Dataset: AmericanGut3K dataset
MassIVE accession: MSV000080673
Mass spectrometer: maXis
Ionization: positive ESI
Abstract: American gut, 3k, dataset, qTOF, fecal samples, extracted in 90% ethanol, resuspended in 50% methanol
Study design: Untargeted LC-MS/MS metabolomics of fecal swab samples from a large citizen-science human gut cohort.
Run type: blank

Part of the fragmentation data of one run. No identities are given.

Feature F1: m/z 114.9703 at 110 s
74.940 92
90.948 999
91.946 54
100.944 403
108.962 80
114.967 85

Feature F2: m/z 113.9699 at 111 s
89.951 42
90.947 999
100.943 447
108.958 213

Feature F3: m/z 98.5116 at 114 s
74.952 70
77.999 223
87.004 999
96.009 571
97.010 111

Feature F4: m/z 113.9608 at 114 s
89.967 21
90.947 506
91.951 28
93.037 19
100.943 316
101.940 17
108.958 64
113.963 999

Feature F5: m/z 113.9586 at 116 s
90.947 999
91.949 34
91.999 78
100.944 345
108.959 164

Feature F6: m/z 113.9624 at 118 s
90.947 537
100.943 251
101.942 16
108.959 42
113.964 999

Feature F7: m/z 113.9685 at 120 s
80.994 43
90.948 999
100.941 168
108.958 39

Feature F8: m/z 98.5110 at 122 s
77.999 398
79.948 53
87.004 999
90.945 56
96.009 214

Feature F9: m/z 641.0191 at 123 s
206.818 299
246.921 230
248.981 188
292.794 162
352.027 179
385.765 282
413.706 316
413.973 196
455.992 256
458.976 239
470.744 171
471.484 205
500.002 188
511.337 290
518.045 248
534.514 299
538.884 307
539.992 230
552.826 171
553.708 290
577.841 171
578.498 248
580.263 179
589.361 248
602.016 222
607.616 248
637.980 188
641.011 999

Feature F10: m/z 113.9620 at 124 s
90.947 407
91.945 41
100.943 244
108.955 17
113.964 999

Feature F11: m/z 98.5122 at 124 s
77.000 36
77.999 396
82.994 38
87.004 999
88.003 73
90.988 37
95.011 45
95.987 40
96.009 158

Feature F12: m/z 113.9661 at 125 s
85.039 29
90.947 518
91.949 14
100.001 30
100.918 21
100.941 227
108.958 44
113.963 999

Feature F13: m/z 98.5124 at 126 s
77.996 152
82.997 71
86.006 89
87.004 999
90.949 71
96.010 311

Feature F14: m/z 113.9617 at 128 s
81.997 33
88.918 34
88.951 25
89.962 21
90.947 716
100.942 428
108.955 27
113.963 999

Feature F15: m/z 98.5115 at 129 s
77.999 110
86.005 57
87.004 999
88.004 51
95.011 59
96.008 308

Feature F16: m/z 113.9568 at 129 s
90.948 999
100.943 478
108.957 86

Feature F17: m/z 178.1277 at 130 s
78.986 53
91.054 57
119.048 311
126.974 59
128.953 40
135.920 48
136.885 48
142.990 55
143.974 53
155.980 57
159.952 42
166.946 44
178.124 999

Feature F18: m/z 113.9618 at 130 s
90.947 391
91.003 17
91.951 17
100.943 137
108.958 56
113.964 999

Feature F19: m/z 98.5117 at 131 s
78.000 94
86.006 75
87.004 999
88.002 73
90.947 70
96.006 98
97.008 84

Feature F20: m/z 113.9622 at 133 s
90.947 480
91.947 21
97.968 14
100.943 289
108.956 82
113.964 999

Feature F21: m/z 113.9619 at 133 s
79.922 12
90.947 394
91.950 19
100.942 235
104.954 16
108.957 60
113.963 999

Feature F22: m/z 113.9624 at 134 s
86.113 22
90.947 621
90.975 20
91.000 20
100.943 258
102.953 23
108.958 95
112.058 28
113.963 999

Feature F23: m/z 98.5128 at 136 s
77.004 102
77.999 225
86.006 42
87.005 999
88.003 44
90.946 56
91.949 50
96.009 651

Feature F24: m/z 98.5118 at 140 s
77.999 327
87.004 999
96.010 179
96.995 88

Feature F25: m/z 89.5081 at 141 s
77.999 207
82.999 40
86.006 50
87.004 999
87.083 20

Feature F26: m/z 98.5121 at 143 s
77.000 86
77.998 437
79.001 53
87.004 999
88.005 159
90.950 76
96.010 628

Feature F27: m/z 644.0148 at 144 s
154.951 27
178.928 30
271.067 27
305.148 37
318.784 33
330.948 37
349.733 31
356.082 43
397.681 40
400.770 32
405.276 48
468.846 39
508.237 57
515.784 32
516.606 29
524.731 33
528.055 34
565.163 37
579.333 29
590.654 31
601.439 29
602.024 48
603.385 29
612.769 46
640.826 49
640.993 105
641.531 39
644.010 999

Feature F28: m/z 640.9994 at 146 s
233.051 195
240.949 203
310.941 187
310.996 211
333.948 154
351.967 203
356.956 171
416.962 219
438.766 171
445.826 171
469.790 309
482.700 162
488.660 227
497.991 300
509.741 203
517.997 187
540.659 219
553.972 171
562.142 162
570.773 162
573.266 203
582.021 179
594.595 317
597.218 171
603.013 171
604.533 203
605.169 244
641.005 999

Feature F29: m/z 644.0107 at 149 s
206.931 68
215.010 94
291.934 85
311.944 74
322.845 74
361.815 71
393.752 82
457.946 85
468.867 91
470.770 85
474.333 88
517.245 80
523.640 106
524.899 100
533.814 77
540.002 141
544.261 77
558.704 77
562.150 109
574.196 71
585.791 82
594.120 91
602.013 103
603.022 74
618.917 71
623.016 71
640.984 186
644.008 999

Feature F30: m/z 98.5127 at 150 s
77.994 127
86.008 93
87.004 999
88.952 107
90.949 133
95.989 93
96.010 420
97.012 164

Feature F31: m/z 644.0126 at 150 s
132.985 67
135.045 80
174.911 61
246.012 78
267.128 92
274.941 61
344.877 89
352.961 69
363.041 61
435.813 75
449.269 64
496.884 103
503.813 78
528.036 72
532.567 80
536.650 75
541.845 86
555.037 89
557.714 75
558.574 64
577.921 92
581.824 128
593.318 86
602.018 111
602.935 86
641.000 286
641.504 111
644.012 999

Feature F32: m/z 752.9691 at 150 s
131.056 95
158.967 101
216.810 92
320.871 82
331.946 114
397.959 108
406.868 130
479.255 105
523.403 108
540.002 292
584.750 89
602.020 101
635.697 105
641.777 95
643.598 98
671.935 95
672.575 92
689.928 89
692.965 111
709.918 111
711.941 140
712.929 124
714.324 95
729.870 155
729.937 999
730.951 206
731.926 152
750.938 92

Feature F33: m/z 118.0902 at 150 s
76.934 38
90.004 60
94.943 139
118.086 999

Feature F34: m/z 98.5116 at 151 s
78.000 126
79.000 66
83.998 88
87.004 999
90.948 129
96.009 186
96.985 90

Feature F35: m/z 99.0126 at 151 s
77.998 366
87.003 999
87.079 67
88.950 103
90.950 77
96.008 315
97.014 148
99.011 96

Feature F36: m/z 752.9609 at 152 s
145.050 91
213.832 88
246.986 81
289.947 133
316.945 101
321.866 81
331.952 143
378.702 94
391.982 107
431.820 91
519.997 94
541.015 91
559.774 101
578.172 117
602.039 211
605.325 98
622.031 179
640.424 104
670.910 107
682.856 81
694.599 143
709.934 205
711.936 208
729.936 999
730.940 244
731.929 156
732.940 81
747.948 94

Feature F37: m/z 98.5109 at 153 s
78.000 255
86.949 82
87.004 999
89.000 66
90.948 58

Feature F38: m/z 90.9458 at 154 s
77.997 120
79.020 101
82.997 78
87.003 999
89.003 215
90.944 78

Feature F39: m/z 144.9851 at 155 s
84.960 166
86.957 47
118.945 80
121.967 999
125.056 101
126.937 106
131.942 65
131.962 148
144.982 419

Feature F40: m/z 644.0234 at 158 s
189.042 194
207.957 312
256.948 139
336.760 139
336.873 194
371.016 166
395.088 139
419.023 187
423.179 187
475.040 201
482.961 326
510.935 146
538.005 187
540.007 264
544.718 180
546.303 194
572.410 236
582.011 319
583.020 270
592.362 160
592.436 298
593.258 187
594.378 222
602.029 354
602.974 187
609.063 166
622.029 305
641.010 999

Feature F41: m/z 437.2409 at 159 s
99.986 509
129.067 392
155.056 666
204.881 411
206.989 568
217.855 353
233.930 470
242.903 529
266.977 353
302.793 333
315.112 588
320.996 313
322.964 470
327.853 411
328.870 411
356.929 333
389.321 999
393.060 372
399.281 646
415.244 372
415.837 313

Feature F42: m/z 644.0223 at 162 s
178.967 362
185.951 300
190.977 287
213.993 287
233.011 325
291.056 287
302.821 325
304.913 300
335.851 350
355.148 325
357.319 337
373.981 337
376.966 375
466.760 362
498.771 312
501.988 287
520.917 350
533.967 362
540.228 437
544.835 500
558.022 300
560.420 312
571.221 449
578.924 350
602.026 350
606.648 462
622.034 562
640.997 999

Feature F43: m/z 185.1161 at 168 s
97.969 52
98.967 44
99.968 52
101.951 32
112.977 27
113.966 46
115.979 28
116.975 38
118.944 31
126.956 32
128.950 101
139.967 27
141.958 132
142.955 75
143.961 109
143.998 34
144.962 32
145.931 62
156.892 34
160.972 110
161.942 49
161.969 70
163.116 55
163.939 94
179.955 55
179.982 26
181.950 76
185.116 999

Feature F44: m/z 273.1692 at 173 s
84.959 129
94.048 132
125.963 91
146.982 66
165.921 66
168.925 101
174.898 158
176.988 76
179.999 101
191.938 82
211.829 110
233.027 63
243.086 101
248.906 161
249.939 76
250.129 69
251.985 76
255.016 104
256.814 76
266.909 60
273.170 999

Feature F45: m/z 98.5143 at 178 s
77.999 173
82.994 34
86.005 108
87.005 999
96.010 336
97.004 52

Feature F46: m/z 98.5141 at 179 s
78.000 439
80.991 68
86.006 56
86.911 47
87.004 999
88.004 199
88.952 53
89.944 71
90.918 56
90.948 173
96.009 528
97.008 66

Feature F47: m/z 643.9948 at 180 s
151.986 416
212.902 599
223.896 366
274.821 366
301.913 449
308.989 433
321.874 383
327.813 516
336.032 433
341.030 433
357.247 549
392.196 549
419.211 416
420.746 466
447.704 516
450.765 466
481.128 433
497.998 500
517.715 383
527.557 549
537.712 549
572.232 533
594.157 466
602.003 483
602.048 999
615.591 516
641.021 583
641.520 716

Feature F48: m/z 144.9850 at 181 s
76.029 69
84.961 119
98.991 53
104.008 78
118.086 64
118.942 76
120.980 76
121.965 999
122.019 46
123.961 55
131.962 379
144.981 312

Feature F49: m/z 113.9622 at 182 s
88.988 22
90.948 681
92.955 21
94.941 16
100.943 287
108.957 23
113.963 999

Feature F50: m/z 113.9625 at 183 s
90.947 413
91.949 78
100.944 286
101.034 16
102.972 17
108.959 75
113.964 999

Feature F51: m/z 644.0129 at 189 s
238.902 76
402.976 58
414.994 61
415.744 63
435.994 63
441.493 81
474.286 68
477.984 71
485.376 86
506.966 63
520.673 56
527.756 68
531.425 66
542.152 99
546.413 71
549.920 56
557.754 58
563.318 76
583.256 68
583.857 63
584.954 61
587.440 86
589.360 68
602.019 245
603.774 66
622.023 86
641.005 192
644.013 999
